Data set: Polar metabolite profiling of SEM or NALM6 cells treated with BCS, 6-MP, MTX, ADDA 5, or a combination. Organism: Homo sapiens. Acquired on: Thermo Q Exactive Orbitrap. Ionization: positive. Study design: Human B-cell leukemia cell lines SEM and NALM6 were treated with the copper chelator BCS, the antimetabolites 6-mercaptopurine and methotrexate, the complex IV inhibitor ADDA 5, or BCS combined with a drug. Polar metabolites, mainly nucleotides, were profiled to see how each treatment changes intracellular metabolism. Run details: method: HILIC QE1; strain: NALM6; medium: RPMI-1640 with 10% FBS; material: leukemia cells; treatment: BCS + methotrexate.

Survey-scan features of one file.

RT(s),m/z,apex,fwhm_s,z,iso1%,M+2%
452,258.087,6.6e5,18,-,-,-
452,393.050,6.1e5,6,-,-,-
452,283.049,5.8e5,10,-,-,-
452,355.067,5.5e5,10,-,-,-
452,190.034,5.5e5,11,-,-,-
452,132.086,5.4e5,18,-,-,-
452,314.108,5.4e5,10,-,-,-
452,432.143,5.3e5,8,-,-,-
452,129.065,5.0e5,8,-,-,-
452,707.075,5.0e5,8,-,-,-
452,293.086,5.0e5,27,-,-,-
452,390.059,4.9e5,8,-,-,-
452,258.001,4.8e5,19,-,-,-
452,287.043,4.4e5,10,-,-,-
452,132.083,4.3e5,18,-,-,-
452,132.037,4.2e5,10,-,-,-
452,189.037,3.8e5,10,-,-,-
452,450.047,3.7e5,15,-,-,-
452,181.037,3.6e5,10,-,-,-
452,252.108,3.4e5,8,-,-,-
452,143.056,3.4e5,13,-,-,-
452,358.114,3.1e5,8,-,-,-
452,240.107,2.9e5,11,-,-,-
452,350.107,2.8e5,16,-,-,-
452,503.050,2.8e5,13,-,-,-
452,272.076,2.7e5,15,-,-,-
452,177.087,2.6e5,13,-,-,-
452,495.061,2.6e5,15,-,-,-
452,149.034,2.5e5,10,-,-,-
452,209.076,2.5e5,10,-,-,-
452,430.109,2.4e5,13,-,-,-
452,344.041,2.3e5,13,-,-,-
452,146.165,2.3e5,11,-,-,-
452,251.095,2.1e5,8,-,-,-
452,335.037,2.1e5,8,-,-,-
452,396.113,2.0e5,34,-,-,-
452,307.113,1.9e5,34,-,-,-
452,111.019,1.8e5,11,-,-,-
452,121.039,1.8e5,14,-,-,-
452,197.044,1.7e5,19,-,-,-
452,361.123,1.6e5,14,-,-,-
452,233.065,1.6e5,24,-,-,-
452,380.118,1.6e5,15,-,-,-
452,331.113,1.5e5,11,-,-,-
452,315.068,1.5e5,8,-,-,-
452,181.049,1.4e5,8,-,-,-
452,345.092,1.3e5,11,-,-,-
452,204.043,1.3e5,24,-,-,-
452,87.055,1.3e5,10,-,-,-
452,289.054,1.2e5,18,-,-,-
452,605.061,1.2e5,11,-,-,-
452,297.056,1.1e5,19,-,-,-
452,171.040,1.1e5,13,-,-,-
452,141.029,1.0e5,42,-,-,-
455,261.072,7.7e4,8,-,-,-
455,286.055,6.4e4,11,-,-,-
456,124.094,2.9e5,47,-,-,-
458,367.038,6.7e5,16,-,-,-
458,141.999,5.3e5,23,-,-,-
458,290.086,4.8e5,27,-,-,-
458,173.055,4.7e5,18,-,-,-
458,113.034,3.6e5,23,-,-,-
458,269.106,2.2e5,18,-,-,-
458,178.122,2.2e5,23,-,-,-
458,374.130,2.1e5,15,-,-,-
458,249.119,1.9e5,11,-,-,-
458,433.108,1.8e5,39,-,-,-
458,391.098,1.8e5,18,-,-,-
458,213.048,1.7e5,11,-,-,-
458,123.988,1.7e5,13,-,-,-
458,171.061,1.6e5,16,-,-,-
458,329.145,1.6e5,21,-,-,-
458,370.052,1.5e5,11,-,-,-
458,383.012,1.4e5,6,-,-,-
458,354.227,1.2e5,21,-,-,-
458,233.084,1.1e5,27,-,-,-
458,227.066,1.1e5,18,-,-,-
458,124.039,9.9e4,10,-,-,-
460,124.097,2.0e5,13,-,-,-
461,123.079,6.4e5,8,-,-,-
461,211.019,8.6e4,11,-,-,-
461,107.060,7.1e4,11,-,-,-
463,189.196,5.1e5,19,-,-,-
463,124.125,2.3e5,11,-,-,-
463,228.110,2.3e5,15,-,-,-
463,542.067,2.0e5,13,-,-,-
463,344.058,1.8e5,13,-,-,-
463,503.230,1.6e5,13,-,-,-
463,277.066,1.6e5,40,-,-,-
463,124.099,1.2e5,18,-,-,-
463,228.232,1.1e5,23,-,-,-
463,143.154,1.1e5,15,-,-,-
463,246.060,1.0e5,18,-,-,-
463,337.094,9.8e4,18,-,-,-
464,419.081,4.4e5,16,-,-,-
466,706.009,5.8e5,16,1,28,-
466,686.097,4.5e5,15,-,-,-
466,243.097,3.8e5,29,-,-,-
466,147.067,3.7e5,24,-,-,-
466,337.135,3.2e5,10,-,-,-
466,332.561,2.5e5,18,-,-,-
466,73.790,2.4e5,18,-,-,-
466,73.789,1.6e5,16,-,-,-
466,239.148,1.6e5,16,-,-,-
466,362.157,1.5e5,39,-,-,-
466,663.452,1.5e5,18,-,-,-
466,147.064,1.4e5,21,-,-,-
466,172.133,1.4e5,14,-,-,-
466,787.602,1.4e5,11,-,-,-
466,138.091,1.2e5,24,-,-,-
466,680.479,1.1e5,11,-,-,-
466,254.121,1.0e5,18,-,-,-
466,282.132,9.9e4,18,-,-,-
466,234.148,9.6e4,19,-,-,-
466,411.049,9.5e4,8,-,-,-
466,276.195,9.2e4,13,-,-,-
468,191.040,3.4e5,10,-,-,-
469,435.219,4.0e5,18,-,-,-
469,438.220,3.1e5,15,1,43,-
469,205.191,2.7e5,19,-,-,-
469,582.988,2.3e5,14,-,-,-
469,437.092,2.1e5,29,-,-,-
469,222.060,1.6e5,18,-,-,-
469,428.384,1.4e5,16,-,-,-
469,198.148,1.2e5,16,-,-,-
469,202.180,1.2e5,19,-,-,-
469,173.201,1.1e5,13,-,-,-
469,452.246,9.4e4,14,-,-,-
469,178.159,8.8e4,10,-,-,-
469,502.243,8.8e4,16,-,-,-
469,158.117,8.1e4,13,-,-,-
469,273.071,7.4e4,6,-,-,-
471,518.256,5.8e5,19,-,-,-
471,147.028,3.8e5,19,-,-,-
471,386.162,2.4e5,26,-,-,-
471,370.167,2.1e5,18,-,-,-
471,183.040,2.0e5,26,-,-,-
471,205.129,2.0e5,10,-,-,-
471,410.374,2.0e5,8,-,-,-
471,461.358,1.9e5,18,-,-,-
471,251.185,1.5e5,21,-,-,-
471,128.070,1.4e5,34,-,-,-
471,150.127,1.3e5,19,-,-,-
471,157.133,1.3e5,21,-,-,-
471,230.113,1.2e5,18,-,-,-
471,184.181,1.2e5,14,-,-,-
471,97.039,9.9e4,39,-,-,-
471,312.126,9.1e4,13,-,-,-
472,124.093,5.5e5,31,-,-,-
472,201.050,4.6e5,24,-,-,-
472,151.047,3.4e5,13,-,-,-
472,163.071,1.5e5,24,-,-,-
472,147.056,1.3e5,14,-,-,-
472,127.020,1.1e5,8,-,-,-
472,433.331,9.8e4,18,-,-,-
474,169.986,4.7e5,13,-,-,-
474,158.096,2.9e5,61,-,-,-
474,293.145,2.7e5,11,-,-,-
474,522.120,2.5e5,6,-,-,-
474,130.009,1.8e5,22,-,-,-
474,130.059,1.7e5,22,-,-,-
474,126.017,1.5e5,11,-,-,-
474,290.240,1.4e5,122,-,-,-
474,170.061,1.1e5,10,-,-,-
474,344.075,1.1e5,13,-,-,-
474,241.081,1.0e5,19,-,-,-
474,199.144,9.7e4,21,-,-,-
474,150.026,9.7e4,19,-,-,-
474,153.029,9.2e4,14,-,-,-
474,282.116,9.0e4,16,-,-,-
474,160.096,8.6e4,10,-,-,-
476,167.048,4.4e5,18,-,-,-
476,172.079,3.4e5,24,-,-,-
476,108.011,2.8e5,14,-,-,-
476,445.977,1.7e5,13,-,-,-
476,130.090,1.3e5,14,-,-,-
477,398.033,3.9e5,14,-,-,-
477,501.065,2.0e5,8,-,-,-
477,143.048,1.7e5,16,-,-,-
477,221.003,1.7e5,34,-,-,-
477,139.086,1.0e5,14,-,-,-
479,81.045,7.9e5,10,-,-,-
479,130.046,4.7e5,13,-,-,-
479,219.061,4.3e5,19,-,-,-
479,147.123,3.0e5,14,-,-,-
479,147.065,2.1e5,16,-,-,-
479,124.103,1.9e5,14,-,-,-
479,130.089,1.8e5,31,-,-,-
479,152.016,1.5e5,39,-,-,-
479,80.049,1.1e5,18,-,-,-
479,112.075,1.0e5,37,-,-,-
479,199.071,1.0e5,22,-,-,-
479,202.108,9.3e4,27,-,-,-
481,110.027,7.2e5,24,-,-,-
481,143.056,3.9e5,13,-,-,-
481,131.047,3.9e5,26,-,-,-
481,523.047,3.4e5,10,-,-,-
481,361.182,3.4e5,19,-,-,-
481,773.076,3.3e5,8,-,-,-
481,348.139,2.8e5,18,-,-,-
481,155.045,2.8e5,21,-,-,-
481,473.119,2.3e5,11,-,-,-
481,145.060,1.5e5,16,-,-,-
481,301.114,1.5e5,13,-,-,-
481,174.087,1.3e5,23,-,-,-
481,136.112,1.2e5,37,-,-,-
481,335.108,1.1e5,14,-,-,-
481,154.061,8.1e4,10,-,-,-
482,130.055,6.0e5,21,-,-,-
482,130.054,5.4e5,21,-,-,-
482,209.076,4.5e5,19,-,-,-
482,486.071,2.2e5,10,-,-,-
482,113.023,2.2e5,18,-,-,-
482,476.069,1.9e5,10,-,-,-
482,261.108,1.6e5,19,-,-,-
482,273.018,1.5e5,11,-,-,-
482,274.055,1.5e5,24,-,-,-
482,214.032,1.5e5,13,-,-,-
482,174.127,1.4e5,42,-,-,-
482,365.082,1.2e5,13,-,-,-
482,348.092,1.2e5,19,-,-,-
482,351.103,1.1e5,19,-,-,-
482,375.040,1.1e5,11,-,-,-
482,403.098,1.0e5,27,-,-,-
482,194.044,8.5e4,14,-,-,-
482,420.318,8.0e4,31,-,-,-
485,276.071,6.5e5,19,-,-,-
485,537.041,6.0e5,13,1,28,-
485,232.042,4.6e5,11,-,-,-
485,230.065,4.3e5,19,-,-,-
485,277.102,3.7e5,14,-,-,-
485,95.013,3.3e5,22,-,-,-
485,190.071,3.3e5,14,-,-,-
485,384.076,3.3e5,10,-,-,-
485,74.023,2.5e5,16,-,-,-
485,323.108,2.4e5,14,-,-,-
485,259.092,2.2e5,27,-,-,-
485,311.050,2.1e5,11,-,-,-
485,408.113,1.8e5,11,-,-,-
485,246.060,1.7e5,10,-,-,-
485,200.055,1.7e5,67,-,-,-
485,244.081,1.6e5,11,-,-,-
485,274.091,1.5e5,18,-,-,-
485,313.011,1.5e5,16,-,-,-
485,237.006,1.4e5,13,-,-,-
485,131.055,1.3e5,30,-,-,-
485,255.059,1.2e5,18,-,-,-
485,350.157,1.2e5,32,-,-,-
485,289.102,1.2e5,16,-,-,-
485,789.617,1.2e5,22,-,-,-
485,332.097,1.1e5,13,-,-,-
485,287.087,1.0e5,16,-,-,-
485,400.071,1.0e5,16,-,-,-
485,354.102,9.8e4,10,-,-,-
485,168.011,9.8e4,10,-,-,-
487,322.076,6.7e5,35,-,-,-
487,351.043,6.2e5,11,-,-,-
487,206.066,6.1e5,14,-,-,-
487,194.066,6.0e5,18,-,-,-
487,382.042,5.3e5,13,-,-,-
487,394.078,5.2e5,11,-,-,-
487,248.076,4.0e5,18,-,-,-
487,178.071,3.7e5,32,-,-,-
487,129.018,3.6e5,18,-,-,-
487,234.060,3.4e5,19,-,-,-
487,386.092,3.4e5,14,-,-,-
487,483.108,3.2e5,10,-,-,-
487,353.071,3.2e5,16,-,-,-
487,626.977,3.1e5,13,-,-,-
487,324.092,2.9e5,18,-,-,-
487,236.076,2.6e5,16,-,-,-
487,370.097,2.6e5,16,-,-,-
487,199.021,2.5e5,10,-,-,-
487,267.060,2.4e5,11,-,-,-
487,334.075,2.2e5,14,-,-,-
487,363.114,2.1e5,11,-,-,-
487,389.011,2.0e5,13,-,-,-
487,344.097,1.9e5,22,-,-,-
487,391.047,1.9e5,10,-,-,-
487,364.123,1.9e5,38,-,-,-
487,337.030,1.9e5,11,-,-,-
487,375.051,1.6e5,22,-,-,-
487,366.102,1.6e5,10,-,-,-
487,208.081,1.5e5,22,-,-,-
487,362.108,1.4e5,39,-,-,-
487,276.998,1.3e5,8,-,-,-
487,342.102,1.3e5,10,-,-,-
487,391.017,1.2e5,14,-,-,-
487,273.071,1.1e5,14,-,-,-
487,235.092,1.1e5,21,-,-,-
487,308.090,1.0e5,14,-,-,-
489,360.060,6.8e5,14,-,-,-
489,146.980,4.8e5,18,-,-,-
489,215.066,4.7e5,16,-,-,-
489,493.110,4.1e5,11,-,-,-
489,99.074,3.9e5,11,-,-,-
489,227.066,3.4e5,11,-,-,-
489,192.086,3.4e5,24,-,-,-
489,399.012,3.3e5,14,-,-,-
489,339.103,3.1e5,27,-,-,-
489,291.082,3.0e5,16,-,-,-
489,381.113,2.8e5,18,-,-,-
489,197.055,2.8e5,14,-,-,-
489,303.082,2.6e5,19,-,-,-
489,316.064,2.5e5,27,-,-,-
489,365.105,2.4e5,13,-,-,-
489,377.087,2.2e5,16,-,-,-
489,377.029,2.1e5,21,-,-,-
489,308.097,2.0e5,22,-,-,-
489,350.107,2.0e5,13,-,-,-
489,188.055,1.9e5,22,-,-,-
489,345.042,1.8e5,11,-,-,-
489,222.097,1.7e5,14,-,-,-
489,447.104,1.7e5,8,-,-,-
489,380.118,1.7e5,14,-,-,-
489,379.136,1.4e5,16,-,-,-
489,419.111,1.3e5,14,-,-,-
489,233.084,1.3e5,11,-,-,-
489,435.019,1.3e5,10,-,-,-
489,223.092,1.3e5,18,-,-,-
489,209.055,1.3e5,10,-,-,-
489,251.095,1.1e5,19,-,-,-
489,289.055,1.1e5,30,-,-,-
489,72.044,1.0e5,29,-,-,-
489,375.091,9.8e4,16,-,-,-
489,335.060,9.6e4,13,-,-,-
490,393.102,3.2e5,32,-,-,-
490,224.076,2.4e5,29,-,-,-
492,285.069,1.7e5,32,-,-,-
493,290.098,2.9e5,21,-,-,-
493,196.119,2.8e5,42,-,-,-
493,155.042,2.6e5,13,-,-,-
495,184.061,5.6e5,5,-,-,-
495,252.107,4.5e5,21,-,-,-
495,498.108,3.6e5,6,-,-,-
495,219.097,2.3e5,18,-,-,-
495,355.067,2.1e5,24,-,-,-
497,104.070,6.3e5,30,-,-,-
497,148.107,4.6e5,13,-,-,-
497,148.050,4.6e5,13,-,-,-
497,148.068,4.2e5,10,-,-,-
497,156.042,3.8e5,16,-,-,-
497,172.060,3.3e5,34,-,-,-
497,508.109,3.3e5,13,-,-,-
497,148.048,2.9e5,11,-,-,-
497,175.071,2.8e5,13,-,-,-
497,249.071,2.7e5,22,-,-,-
497,106.086,2.0e5,13,-,-,-
497,203.113,1.9e5,22,-,-,-
497,89.055,1.8e5,10,-,-,-
497,365.118,1.4e5,16,-,-,-
497,192.024,1.3e5,11,-,-,-
497,200.184,1.3e5,32,-,-,-
497,87.044,1.3e5,14,-,-,-
497,72.081,1.2e5,11,-,-,-
498,85.028,3.7e5,19,-,-,-
498,222.029,3.7e5,13,-,-,-
498,232.092,1.7e5,13,-,-,-
498,91.723,1.6e5,22,-,-,-
498,131.085,1.1e5,53,-,-,-
498,111.007,1.0e5,24,-,-,-
498,116.107,8.4e4,14,-,-,-
500,131.034,7.9e5,14,-,-,-
500,185.070,7.4e5,24,-,-,-
500,148.070,4.0e5,13,-,-,-
500,351.033,3.6e5,8,-,-,-
500,148.073,3.3e5,11,-,-,-
500,389.120,2.7e5,11,-,-,-
500,384.114,2.4e5,11,-,-,-
500,130.043,2.3e5,16,-,-,-
500,153.070,2.1e5,11,-,-,-
500,231.061,1.7e5,24,-,-,-
500,80.049,1.6e5,19,-,-,-
500,181.990,1.6e5,51,-,-,-
500,602.026,1.2e5,10,-,-,-
500,228.232,1.1e5,42,-,-,-
503,238.044,5.1e5,13,-,-,-
503,399.129,3.9e5,8,-,-,-
503,184.139,3.4e5,16,-,-,-
503,184.085,2.7e5,11,-,-,-
503,241.081,2.2e5,22,-,-,-
503,421.109,1.9e5,18,-,-,-
503,184.052,1.8e5,10,-,-,-
503,211.071,1.2e5,90,-,-,-
503,166.026,1.1e5,21,-,-,-
505,198.051,3.9e5,18,-,-,-
505,391.097,3.0e5,14,-,-,-
505,180.050,1.4e5,16,-,-,-
505,85.076,1.1e5,16,-,-,-
505,208.045,9.9e4,13,-,-,-
506,110.057,6.2e5,13,-,-,-
506,338.119,4.5e5,18,-,-,-
506,318.081,3.5e5,14,-,-,-
506,184.006,3.4e5,19,-,-,-
506,88.039,3.3e5,18,-,-,-
506,345.105,3.1e5,11,-,-,-
506,150.076,2.6e5,14,-,-,-
506,184.090,2.5e5,13,-,-,-
506,340.087,2.2e5,19,-,-,-
506,86.096,1.9e5,34,-,-,-
